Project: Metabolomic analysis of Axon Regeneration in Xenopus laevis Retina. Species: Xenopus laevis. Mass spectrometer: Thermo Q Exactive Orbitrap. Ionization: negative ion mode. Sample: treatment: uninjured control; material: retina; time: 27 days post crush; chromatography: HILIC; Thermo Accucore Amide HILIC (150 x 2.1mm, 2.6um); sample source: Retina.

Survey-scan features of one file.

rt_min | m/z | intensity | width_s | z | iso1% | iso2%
3.45 | 182.0219 | 4.7e3 | 9 | - | - | -
3.45 | 253.8268 | 4.4e3 | 12 | - | - | -
3.45 | 87.7112 | 4.2e3 | 16 | - | - | -
3.45 | 174.9553 | 4.1e3 | 5 | - | - | -
3.45 | 81.9769 | 3.7e3 | 14 | - | - | -
3.45 | 220.0989 | 3.6e3 | 20 | - | - | -
3.45 | 172.0648 | 3.5e3 | 5 | - | - | -
3.45 | 206.7888 | 3.4e3 | 6 | - | - | -
3.45 | 220.0999 | 3.2e3 | 7 | - | - | -
3.45 | 197.7791 | 3.1e3 | 12 | - | - | -
3.45 | 264.1356 | 3.1e3 | 12 | - | - | -
3.45 | 447.6727 | 3.0e3 | 9 | - | - | -
3.45 | 154.9227 | 2.9e3 | 7 | - | - | -
3.45 | 405.2048 | 2.6e3 | 6 | - | - | -
3.45 | 245.8527 | 2.2e3 | 23 | - | - | -
3.48 | 195.8057 | 1.0e4 | 12 | - | - | -
3.48 | 134.8602 | 3.5e3 | 8 | - | - | -
3.50 | 131.0351 | 2.6e3 | 4 | - | - | -
3.57 | 87.7055 | 2.2e3 | 7 | - | - | -
3.57 | 189.8918 | 2.1e3 | 29 | - | - | -
3.59 | 180.8990 | 3.7e4 | 4 | - | - | -
3.59 | 248.9605 | 3.5e4 | 4 | - | - | -
3.59 | 316.9481 | 2.0e4 | 4 | - | - | -
3.59 | 221.8521 | 1.7e4 | 4 | - | - | -
3.59 | 191.8545 | 1.6e4 | 6 | - | - | -
3.59 | 137.0082 | 1.3e4 | 5 | - | - | -
3.59 | 146.9377 | 1.2e4 | 6 | - | - | -
3.59 | 129.9748 | 1.0e4 | 4 | - | - | -
3.59 | 384.9357 | 9.2e3 | 4 | - | - | -
3.59 | 102.9556 | 8.5e3 | 4 | - | - | -
3.59 | 196.9465 | 7.9e3 | 4 | - | - | -
3.59 | 118.0135 | 7.1e3 | 5 | - | - | -
3.59 | 119.9459 | 6.5e3 | 7 | - | - | -
3.59 | 258.9160 | 6.1e3 | 7 | - | - | -
3.59 | 87.7067 | 4.2e3 | 5 | - | - | -
3.59 | 452.9233 | 4.2e3 | 8 | - | - | -
3.59 | 195.8171 | 4.2e3 | 5 | - | - | -
3.59 | 208.0591 | 3.1e3 | 7 | - | - | -
3.59 | 141.8941 | 2.2e3 | 27 | - | - | -
3.61 | 159.8678 | 1.5e4 | 4 | - | - | -
3.62 | 186.1031 | 4.7e4 | 6 | - | - | -
3.62 | 178.8797 | 1.5e4 | 21 | - | - | -
3.62 | 158.8700 | 6.7e3 | 40 | - | - | -
3.62 | 269.7462 | 2.6e3 | 6 | - | - | -
3.71 | 159.8686 | 5.0e4 | 5 | - | - | -
3.71 | 307.9610 | 4.8e4 | 10 | 1 | 10 | 39
3.71 | 189.9310 | 4.6e4 | 3 | - | - | -
3.71 | 178.8148 | 4.0e4 | 9 | - | - | -
3.71 | 209.8334 | 3.9e4 | 4 | - | - | -
3.71 | 172.8672 | 3.9e4 | 3 | - | - | -
3.71 | 148.0065 | 3.9e4 | 5 | - | - | -
3.71 | 163.8387 | 3.9e4 | 4 | - | - | -
3.71 | 191.8546 | 3.8e4 | 3 | - | - | -
3.71 | 139.0009 | 3.4e4 | 4 | - | - | -
3.71 | 173.0844 | 3.4e4 | 10 | - | - | -
3.71 | 168.9886 | 3.3e4 | 31 | - | - | -
3.71 | 441.6816 | 3.3e4 | 4 | - | - | -
3.71 | 178.9766 | 3.2e4 | 24 | - | - | -
3.71 | 146.9377 | 3.2e4 | 3 | - | - | -
3.71 | 219.8551 | 3.1e4 | 4 | - | - | -
3.71 | 203.7986 | 3.0e4 | 4 | - | - | -
3.71 | 135.9700 | 2.8e4 | 4 | - | - | -
3.71 | 176.8166 | 2.8e4 | 12 | - | - | -
3.71 | 224.8033 | 2.7e4 | 5 | - | - | -
3.71 | 186.0014 | 2.7e4 | 3 | - | - | -
3.71 | 159.8779 | 2.3e4 | 4 | - | - | -
3.71 | 182.8961 | 2.2e4 | 3 | - | - | -
3.71 | 179.9022 | 2.2e4 | 4 | - | - | -
3.71 | 185.8651 | 2.2e4 | 3 | - | - | -
3.71 | 107.9927 | 2.1e4 | 10 | - | - | -
3.71 | 443.6787 | 2.0e4 | 4 | - | - | -
3.71 | 259.8165 | 1.9e4 | 4 | - | - | -
3.71 | 159.8444 | 1.8e4 | 5 | - | - | -
3.71 | 132.8692 | 1.7e4 | 7 | - | - | -
3.71 | 105.9592 | 1.7e4 | 19 | - | - | -
3.71 | 127.8963 | 1.7e4 | 5 | - | - | -
3.71 | 162.9020 | 1.5e4 | 12 | - | - | -
3.71 | 469.7128 | 1.5e4 | 5 | - | - | -
3.71 | 126.8800 | 1.5e4 | 4 | - | - | -
3.71 | 284.0810 | 1.5e4 | 5 | - | - | -
3.71 | 437.6876 | 1.5e4 | 4 | - | - | -
3.71 | 316.9482 | 1.5e4 | 4 | - | - | -
3.71 | 220.8140 | 1.5e4 | 4 | - | - | -
3.71 | 218.8169 | 1.3e4 | 5 | - | - | -
3.71 | 158.9778 | 1.3e4 | 5 | - | - | -
3.71 | 231.9316 | 1.3e4 | 4 | - | - | -
3.71 | 260.1406 | 1.3e4 | 4 | - | - | -
3.71 | 179.8413 | 1.3e4 | 4 | - | - | -
3.71 | 171.8703 | 1.2e4 | 4 | - | - | -
3.71 | 192.9284 | 1.2e4 | 4 | - | - | -
3.71 | 204.9437 | 1.2e4 | 5 | - | - | -
3.71 | 239.7602 | 1.2e4 | 16 | - | - | -
3.71 | 224.8267 | 1.1e4 | 5 | - | - | -
3.71 | 129.9748 | 1.1e4 | 12 | - | - | -
3.71 | 222.8295 | 1.1e4 | 4 | - | - | -
3.71 | 226.8014 | 1.1e4 | 8 | - | - | -
3.71 | 246.1248 | 1.1e4 | 9 | - | - | -
3.71 | 141.8671 | 1.0e4 | 4 | - | - | -
3.71 | 128.8771 | 9.5e3 | 14 | - | - | -
3.71 | 157.9668 | 9.4e3 | 5 | - | - | -
3.71 | 145.9408 | 9.3e3 | 4 | - | - | -
3.71 | 208.8264 | 9.0e3 | 5 | - | - | -
3.71 | 216.8767 | 8.9e3 | 5 | - | - | -
3.71 | 143.8641 | 8.7e3 | 3 | - | - | -
3.71 | 467.7159 | 8.6e3 | 4 | - | - | -
3.71 | 188.9327 | 8.3e3 | 12 | - | - | -
3.71 | 471.7102 | 8.2e3 | 5 | - | - | -
3.71 | 203.8440 | 8.1e3 | 12 | - | - | -
3.71 | 159.8592 | 8.1e3 | 13 | - | - | -
3.71 | 265.1481 | 8.0e3 | 12 | - | - | -
3.71 | 119.9459 | 7.9e3 | 6 | - | - | -
3.71 | 213.8025 | 7.9e3 | 5 | - | - | -
3.71 | 445.6758 | 7.4e3 | 4 | - | - | -
3.71 | 201.1222 | 7.3e3 | 4 | - | - | -
3.71 | 258.9160 | 7.1e3 | 13 | - | - | -
3.71 | 249.9418 | 7.0e3 | 6 | - | - | -
3.71 | 210.8235 | 6.9e3 | 5 | - | - | -
3.71 | 224.0771 | 6.7e3 | 15 | - | - | -
3.71 | 182.8098 | 6.7e3 | 5 | - | - | -
3.71 | 161.8490 | 6.4e3 | 10 | - | - | -
3.71 | 238.0930 | 6.3e3 | 6 | - | - | -
3.71 | 257.0466 | 6.3e3 | 12 | - | - | -
3.71 | 300.0315 | 6.3e3 | 5 | - | - | -
3.71 | 163.8462 | 6.2e3 | 15 | - | - | -
3.71 | 236.0806 | 5.9e3 | 9 | - | - | -
3.71 | 312.7313 | 5.9e3 | 18 | - | - | -
3.71 | 207.9181 | 5.9e3 | 5 | - | - | -
3.71 | 245.7524 | 5.5e3 | 6 | - | - | -
3.71 | 210.0710 | 5.4e3 | 10 | - | - | -
3.71 | 245.9474 | 5.2e3 | 13 | - | - | -
3.71 | 172.9406 | 5.1e3 | 9 | - | - | -
3.71 | 465.7188 | 5.0e3 | 16 | - | - | -
3.71 | 184.8858 | 4.8e3 | 5 | - | - | -
3.71 | 186.8636 | 4.8e3 | 10 | - | - | -
3.71 | 211.8305 | 4.7e3 | 10 | - | - | -
3.71 | 245.7927 | 4.7e3 | 17 | - | - | -
3.71 | 265.8511 | 4.5e3 | 12 | - | - | -
3.71 | 484.2643 | 4.4e3 | 5 | - | - | -
3.71 | 454.6768 | 3.5e3 | 25 | - | - | -
3.71 | 131.0351 | 3.5e3 | 12 | - | - | -
3.71 | 115.0025 | 3.5e3 | 26 | - | - | -
3.71 | 265.7501 | 3.2e3 | 9 | - | - | -
3.71 | 132.8510 | 3.0e3 | 5 | - | - | -
3.71 | 316.8014 | 2.9e3 | 9 | - | - | -
3.71 | 183.8477 | 2.8e3 | 35 | - | - | -
3.71 | 211.0583 | 2.8e3 | 16 | - | - | -
3.71 | 144.0558 | 2.7e3 | 12 | - | - | -
3.71 | 172.1103 | 2.5e3 | 12 | - | - | -
3.71 | 214.8325 | 2.3e3 | 32 | - | - | -
3.71 | 311.9557 | 2.2e3 | 21 | - | - | -
3.71 | 247.8501 | 2.2e3 | 9 | - | - | -
3.73 | 180.9725 | 4.1e4 | 3 | - | - | -
3.73 | 68.9944 | 3.3e4 | 15 | - | - | -
3.73 | 194.9881 | 3.1e4 | 41 | 1 | 8 | -
3.73 | 235.9260 | 1.5e4 | 8 | - | - | -
3.73 | 172.0832 | 1.5e4 | 4 | - | - | -
3.73 | 270.0654 | 1.4e4 | 15 | - | - | -
3.73 | 117.0182 | 5.3e3 | 4 | - | - | -
3.73 | 132.8824 | 2.4e3 | 17 | - | - | -
3.75 | 179.8632 | 4.8e3 | 17 | - | - | -
3.75 | 409.1916 | 2.5e3 | 30 | - | - | -
3.78 | 248.9605 | 2.5e4 | 6 | - | - | -
3.78 | 439.6844 | 2.5e4 | 10 | - | - | -
3.78 | 259.8163 | 1.4e4 | 10 | - | - | -
3.78 | 197.8034 | 1.4e4 | 9 | - | - | -
3.78 | 437.6875 | 1.2e4 | 10 | - | - | -
3.78 | 469.7128 | 1.2e4 | 6 | - | - | -
3.78 | 177.8441 | 9.1e3 | 10 | - | - | -
3.78 | 179.8412 | 8.0e3 | 10 | - | - | -
3.78 | 161.8749 | 7.9e3 | 15 | - | - | -
3.78 | 264.9347 | 6.6e3 | 10 | - | - | -
3.78 | 306.9668 | 6.5e3 | 7 | - | - | -
3.78 | 196.9465 | 5.4e3 | 13 | - | - | -
3.78 | 211.8054 | 5.1e3 | 16 | - | - | -
3.78 | 272.0624 | 4.7e3 | 14 | - | - | -
3.78 | 300.0932 | 4.7e3 | 9 | - | - | -
3.78 | 429.1449 | 4.6e3 | 7 | - | - | -
3.78 | 138.9058 | 3.8e3 | 12 | - | - | -
3.78 | 240.8552 | 3.3e3 | 18 | - | - | -
3.78 | 178.9036 | 3.3e3 | 8 | - | - | -
3.78 | 182.0219 | 3.1e3 | 17 | - | - | -
3.78 | 116.9274 | 3.1e3 | 10 | - | - | -
3.78 | 170.8718 | 3.0e3 | 7 | - | - | -
3.78 | 243.7956 | 2.3e3 | 27 | - | - | -
3.78 | 212.8825 | 2.1e3 | 9 | - | - | -
3.80 | 180.8991 | 5.1e4 | 5 | - | - | -
3.80 | 128.9586 | 4.4e4 | 6 | - | - | -
3.80 | 159.8686 | 3.3e4 | 10 | - | - | -
3.80 | 135.9700 | 2.5e4 | 12 | - | - | -
3.80 | 139.0010 | 2.2e4 | 10 | - | - | -
3.80 | 197.8124 | 1.9e4 | 8 | - | - | -
3.80 | 172.0911 | 1.8e4 | 10 | - | - | -
3.80 | 186.0014 | 1.8e4 | 5 | - | - | -
3.80 | 93.0067 | 1.8e4 | 10 | - | - | -
3.80 | 214.8796 | 1.8e4 | 5 | - | - | -
3.80 | 443.6785 | 1.5e4 | 9 | - | - | -
3.80 | 105.0182 | 1.3e4 | 4 | - | - | -
3.80 | 102.9556 | 1.1e4 | 7 | - | - | -
3.80 | 158.9777 | 9.6e3 | 9 | - | - | -
3.80 | 157.8622 | 8.9e3 | 7 | - | - | -
